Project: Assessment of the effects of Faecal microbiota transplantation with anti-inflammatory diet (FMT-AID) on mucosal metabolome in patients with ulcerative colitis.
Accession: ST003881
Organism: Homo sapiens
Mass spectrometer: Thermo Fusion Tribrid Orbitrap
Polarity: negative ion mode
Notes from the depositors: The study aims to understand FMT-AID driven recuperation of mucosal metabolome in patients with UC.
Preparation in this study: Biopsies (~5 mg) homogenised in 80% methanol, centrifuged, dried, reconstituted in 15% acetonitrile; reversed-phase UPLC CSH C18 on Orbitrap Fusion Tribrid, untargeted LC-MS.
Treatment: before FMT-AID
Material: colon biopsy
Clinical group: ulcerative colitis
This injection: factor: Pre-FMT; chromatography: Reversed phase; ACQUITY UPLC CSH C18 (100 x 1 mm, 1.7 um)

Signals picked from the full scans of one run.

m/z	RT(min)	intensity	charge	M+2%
495.280	10.41	5.0e4	-	-
339.215	10.41	4.6e4	-	-
539.342	10.41	4.6e4	1	-
411.216	10.41	2.1e4	-	-
287.223	10.41	1.7e4	-	-
325.173	10.41	1.6e4	-	-
164.927	10.41	1.6e4	-	-
262.912	10.41	1.4e4	-	-
523.309	10.41	1.4e4	-	-
359.148	10.41	1.3e4	-	-
508.319	10.41	1.2e4	-	-
836.545	10.41	1.2e4	-	-
646.189	10.41	1.2e4	-	-
376.156	10.44	5.6e4	-	-
331.205	10.44	4.9e4	-	-
556.341	10.44	1.9e4	-	-
495.316	10.44	1.7e4	-	-
207.103	10.44	1.6e4	-	-
148.939	10.44	1.2e4	-	-
229.181	10.47	8.0e4	-	-
267.197	10.47	4.9e4	-	-
301.217	10.47	4.3e4	-	-
455.203	10.47	2.4e4	-	-
477.344	10.47	2.0e4	-	-
369.301	10.47	1.9e4	-	-
719.274	10.47	1.8e4	-	-
355.205	10.50	6.3e4	-	-
363.254	10.50	3.6e4	-	-
355.195	10.50	2.3e4	-	-
286.185	10.50	1.8e4	-	-
128.959	10.50	1.2e4	-	-
830.593	10.53	9.6e4	1	-
457.157	10.53	8.8e4	-	-
474.263	10.53	7.9e4	1	-
599.321	10.53	7.1e4	1	-
619.289	10.53	5.0e4	-	-
437.268	10.53	4.2e4	-	-
541.321	10.53	4.1e4	-	-
521.331	10.53	4.0e4	-	-
786.530	10.53	3.9e4	-	-
